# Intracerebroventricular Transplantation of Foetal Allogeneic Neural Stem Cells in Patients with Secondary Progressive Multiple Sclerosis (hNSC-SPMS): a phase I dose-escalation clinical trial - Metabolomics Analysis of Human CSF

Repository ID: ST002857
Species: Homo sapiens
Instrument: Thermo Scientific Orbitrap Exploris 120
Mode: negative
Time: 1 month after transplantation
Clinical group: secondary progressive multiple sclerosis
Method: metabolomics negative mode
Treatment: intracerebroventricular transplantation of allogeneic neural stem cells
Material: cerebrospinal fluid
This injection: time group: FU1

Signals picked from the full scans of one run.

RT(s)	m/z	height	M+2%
108	287.150	1.7e5	-
108	169.087	1.5e5	-
108	183.103	4.3e5	-
108	185.075	3.4e5	-
108	165.056	1.2e5	-
108	275.150	7.9e4	-
108	255.124	7.8e4	-
108	221.082	1.2e6	-
108	214.145	9.1e5	-
108	192.083	3.0e5	-
108	203.129	7.9e4	-
109	417.213	1.7e5	-
109	257.139	1.4e5	-
109	199.090	1.0e5	-
109	213.113	9.4e4	-
109	162.020	8.4e4	-
109	301.166	5.8e5	-
109	236.096	5.7e5	-
109	148.040	4.3e5	-
109	245.139	2.9e5	-
109	213.023	1.4e5	-
109	269.140	1.3e5	-
109	239.129	1.0e5	-
109	225.008	9.0e5	-
109	241.073	5.5e5	-
109	173.118	3.6e5	-
109	115.076	3.3e5	-
109	149.061	3.2e5	-
109	278.995	2.9e5	-
109	226.007	1.8e5	-
109	359.171	1.7e5	-
109	280.992	1.3e5	-
109	321.111	8.9e4	-
109	127.040	6.6e4	-
110	431.229	7.9e5	-
110	253.145	7.6e5	-
110	229.145	5.4e5	-
110	497.168	4.4e5	-
110	249.078	4.2e5	-
110	289.166	9.9e4	-
110	259.155	7.0e4	-
110	122.025	6.7e4	-
110	255.088	6.5e5	-
110	162.046	3.3e5	-
110	180.056	2.9e5	-
110	225.113	2.3e5	-
110	241.144	2.0e5	-
110	163.025	1.6e5	-
110	225.062	1.4e5	-
110	207.051	1.3e5	-
110	215.033	9.3e4	-
110	331.140	6.5e4	-
110	367.158	8.5e5	-
110	185.082	1.3e5	-
110	207.103	1.3e5	-
110	303.145	1.2e5	-
110	219.088	9.0e4	-
110	235.101	8.9e4	-
110	307.053	8.3e4	-
110	337.163	7.0e4	-
110	149.024	7.0e4	-
110	230.140	3.9e5	-
110	583.256	2.8e5	-
110	216.124	2.2e5	-
110	209.082	1.1e5	-
111	213.026	1.3e6	-
111	369.174	6.0e5	8
111	167.020	6.0e5	-
111	397.205	2.2e5	-
111	87.009	1.8e5	-
111	157.069	1.3e5	-
111	93.001	1.1e5	-
111	237.044	1.1e5	-
111	321.068	9.8e4	-
111	197.118	8.7e4	-
111	357.014	8.6e4	-
111	177.095	7.6e4	-
111	94.981	7.3e4	-
111	300.043	2.9e5	-
111	91.022	1.2e5	-
111	363.060	1.2e5	-
111	211.061	1.1e5	-
111	223.100	7.1e4	-
111	225.124	3.3e5	-
111	267.073	2.5e5	-
111	507.122	2.2e5	-
111	225.008	2.2e5	-
111	175.080	2.2e5	-
111	249.153	2.0e5	-
111	115.040	1.5e5	-
111	355.018	8.4e4	-
111	146.966	8.4e4	-
111	82.954	7.8e4	-
111	122.025	7.5e4	-
111	434.991	7.4e4	-
111	269.103	6.8e4	-
111	201.113	2.1e5	-
111	267.160	1.2e5	-
111	263.060	1.2e5	-
111	211.134	8.1e4	-
111	163.076	8.0e4	-
111	303.181	7.7e4	-
111	573.292	7.6e4	-
112	185.118	1.0e6	-
112	286.083	7.7e5	-
112	300.098	6.7e5	-
112	175.062	5.4e5	-
112	339.003	4.4e5	-
112	276.054	4.4e5	30
112	353.032	2.6e5	-
112	321.081	1.8e5	-
112	355.029	1.2e5	-
112	578.346	1.1e5	-
112	357.155	9.8e4	-
112	223.101	8.5e4	-
112	119.947	7.9e4	-
112	381.048	7.5e4	-
112	287.114	6.8e4	-
112	317.161	6.7e4	-
112	221.067	8.6e5	6
112	443.141	4.9e5	-
112	194.906	2.4e5	-
112	297.134	1.9e5	-
112	162.020	1.6e5	-
112	343.140	1.4e5	-
112	241.108	9.7e4	-
112	291.145	8.4e4	-
112	257.103	7.6e4	-
112	445.138	7.6e4	-
112	352.204	7.5e4	-
112	356.016	6.7e4	-
112	181.036	1.4e6	-
112	345.050	2.8e5	-
112	149.009	2.8e5	-
112	302.073	2.7e5	-
112	377.022	1.8e5	-
112	153.056	1.3e5	-
112	281.088	1.3e5	-
112	92.928	9.6e4	-
112	564.331	8.9e4	-
112	257.176	7.8e4	-
112	118.933	6.6e4	-
112	201.150	3.2e5	-
112	199.134	2.5e5	-
112	131.035	8.4e4	-
112	201.906	7.3e4	-
113	287.080	5.3e5	-
113	278.051	1.8e5	-
113	283.155	1.5e5	-
113	279.048	1.5e5	-
113	269.140	1.3e5	-
113	278.153	1.0e5	-
113	222.067	8.4e4	-
113	307.104	1.4e6	-
113	321.120	1.2e6	-
113	129.092	6.6e5	-
113	225.008	5.4e5	-
113	121.030	4.8e5	-
113	297.075	3.9e5	-
113	114.934	3.5e5	-
113	310.164	3.1e5	-
113	482.261	2.7e5	-
113	91.022	1.6e5	-
113	237.117	1.3e5	-
113	327.164	1.2e5	-
113	324.179	1.2e5	-
113	308.103	1.1e5	-
113	342.101	9.7e4	-
113	141.092	9.5e4	-
113	403.234	9.2e4	-
113	159.939	9.2e4	-
113	340.002	8.8e4	-
113	329.109	8.2e4	-
113	160.936	2.7e5	-
113	262.098	2.6e5	-
113	301.102	1.5e5	-
113	444.142	1.1e5	-
113	263.129	6.7e4	-
114	225.150	4.1e5	-
114	233.046	7.1e4	-
114	253.145	4.1e5	-
114	297.065	1.1e5	-
114	209.155	1.1e5	-
114	116.972	9.2e4	-
114	275.114	6.9e4	-
114	136.017	2.2e5	-
114	587.307	1.7e5	-
114	243.160	2.8e5	-
115	112.986	1.0e6	-
115	135.045	3.6e5	-
115	182.989	3.4e5	-
115	267.124	2.0e5	-
115	301.006	8.8e5	-
115	301.060	4.9e5	-
115	288.044	4.6e5	-
115	373.045	3.5e5	-
115	289.041	2.9e5	-
115	290.197	1.3e5	-
115	181.087	7.9e4	-
115	271.119	6.7e4	-
115	375.041	6.7e4	-
115	359.065	4.1e5	-
115	317.037	1.6e5	-
115	302.005	1.4e5	-
115	375.024	1.2e5	-
115	445.085	1.2e5	-
115	150.009	1.0e6	-
115	353.014	5.3e5	41
115	91.022	4.2e5	-
115	74.991	1.8e5	-
115	156.991	1.3e5	-
115	335.021	9.7e4	-
115	377.004	9.3e4	-
115	209.118	7.2e4	-
115	341.270	7.1e4	-
115	641.091	7.0e4	-
116	212.046	8.3e5	-
116	309.138	3.1e5	-
116	479.302	2.7e5	-
116	120.032	2.2e5	-
116	235.119	1.7e5	-
116	142.020	1.5e5	-
116	167.020	1.4e5	-
116	255.160	1.3e5	-
116	251.129	1.1e5	-
116	380.032	1.1e5	-
116	884.563	8.7e4	-
116	358.993	8.2e4	-
116	581.140	7.1e4	-
116	307.159	8.6e5	-
116	262.098	5.6e5	-
116	237.062	3.9e5	-
116	253.093	2.2e5	-
116	177.041	1.9e5	-
116	136.863	1.9e5	-
116	313.114	1.7e5	-
116	193.087	1.6e5	-
116	249.150	1.2e5	-
116	522.138	1.2e5	-
116	273.075	1.2e5	-
116	135.042	1.0e5	-
116	208.105	9.9e4	-
116	99.045	8.9e4	-
116	238.102	8.9e4	-
116	128.005	7.3e4	-
116	300.026	6.8e5	15
116	181.036	4.0e5	-
116	329.197	3.3e5	-
116	169.087	2.0e5	-
116	463.113	1.4e5	-
116	309.153	1.3e5	-
116	315.145	1.1e5	-
116	361.150	1.0e5	-
116	375.166	9.1e4	-
116	345.086	8.1e4	-
116	282.995	7.8e4	-
117	279.013	8.5e5	-
117	291.016	7.4e5	-
117	301.006	6.2e5	-
117	226.007	6.0e5	-
117	305.031	5.5e5	-
117	301.060	5.3e5	-
117	227.004	4.4e5	-
117	269.034	4.1e5	-
117	144.046	3.9e5	-
117	227.041	3.6e5	-
117	227.022	3.3e5	-
117	278.015	3.0e5	-
117	259.083	1.5e5	-
117	74.990	1.3e5	-
117	147.959	1.0e5	-
117	171.139	9.6e4	-
117	275.072	6.8e4	-
117	237.098	9.7e5	-
117	601.323	5.2e5	-
117	256.236	2.0e5	-
117	119.035	1.4e5	-
117	271.155	1.1e5	-
117	113.024	1.1e5	-
117	238.098	1.1e5	-
117	261.985	9.2e4	-
117	870.548	8.8e4	-
117	143.108	8.0e5	-
117	168.030	5.7e5	-
117	321.174	2.4e5	-
117	169.834	1.1e5	-
117	239.095	7.1e4	-
117	283.104	4.8e5	-
117	182.989	1.3e5	-
117	167.837	1.2e5	-
117	401.218	9.5e4	-
117	177.092	6.6e4	-
118	235.065	1.6e5	-
118	155.071	1.4e5	-
118	227.202	1.1e5	-
118	163.040	1.0e5	-
118	301.060	9.2e5	-
118	138.020	4.7e5	-
118	226.987	3.7e5	-
118	150.989	3.0e5	-
118	256.192	2.8e5	-
118	288.044	2.7e5	-
118	407.208	1.5e5	-
118	323.169	1.2e5	-
118	302.059	1.1e5	-
118	279.164	1.3e6	-
118	299.026	7.7e5	-
118	379.156	2.4e5	-
118	405.192	1.4e5	-
118	581.241	9.7e4	-
118	325.166	8.8e4	-
118	212.129	7.2e4	-
118	329.233	2.4e5	-
118	161.061	8.9e4	-
118	241.145	8.3e4	-
118	281.139	6.6e4	-
119	253.075	2.1e5	-
119	305.216	9.6e5	-
119	222.121	7.1e5	-
119	161.100	7.1e5	-
119	554.346	4.0e5	-
119	329.288	2.5e5	-
119	540.331	1.8e5	-
119	295.086	1.4e5	-
119	445.296	1.2e5	-
119	332.174	1.1e5	-
119	209.103	8.0e4	-
119	277.181	7.8e4	-
119	219.088	6.8e4	-
119	165.056	6.6e4	-
119	583.256	5.4e5	-
119	227.794	1.1e5	-
119	780.567	8.2e4	-
119	223.082	7.2e4	-
120	223.798	8.0e5	-
120	221.801	7.6e5	-
120	125.900	2.5e5	-
120	91.022	2.1e5	-
120	227.165	1.8e5	-
120	212.835	1.8e5	-
120	129.092	1.7e5	-
120	443.066	1.7e5	-
120	214.833	1.7e5	-
120	103.957	1.1e5	-
120	239.023	9.9e4	-
120	89.941	7.2e4	-
120	216.830	6.9e4	-
120	149.061	1.3e6	-
120	397.227	1.2e6	-
120	421.227	5.7e5	-
120	150.002	5.6e5	-
120	393.172	1.8e5	-
120	421.148	1.7e5	-
120	407.187	1.2e5	-
120	482.255	8.0e4	-
120	899.583	7.8e4	-
120	248.080	7.5e4	-
120	339.181	7.4e4	-
120	114.936	7.2e4	-
120	337.185	6.8e4	-
120	257.176	4.1e5	-
120	323.190	3.8e5	-
120	269.176	1.3e5	-
120	871.690	9.8e4	-
120	377.058	1.4e6	-
120	353.014	1.2e6	-
120	199.134	6.7e5	-
120	318.036	5.7e5	-
120	441.253	5.4e5	-
120	178.077	4.9e5	-
120	355.011	4.7e5	-
120	275.114	4.5e5	-
120	261.098	4.4e5	-
120	319.034	4.1e5	-
120	364.041	3.4e5	-
120	828.576	3.2e5	-
120	365.039	3.0e5	-
120	321.120	2.9e5	-
120	431.032	1.3e5	-
120	805.715	7.0e4	-
121	779.563	3.2e5	-
121	485.279	2.6e5	-
121	347.011	2.3e5	-
121	415.234	2.0e5	-
121	462.116	2.0e5	-
121	389.182	1.8e5	-
121	241.108	1.2e5	-
121	806.586	8.8e4	-
121	573.329	7.6e4	-
121	301.006	1.3e6	-
121	409.236	2.6e5	-
121	403.197	2.6e5	-
121	302.005	2.1e5	-
121	820.599	2.0e5	-
121	722.352	1.9e5	-
121	313.042	1.8e5	-
121	269.212	1.1e5	-
121	309.280	8.9e4	-
121	371.084	8.9e4	-
121	253.144	8.2e4	-
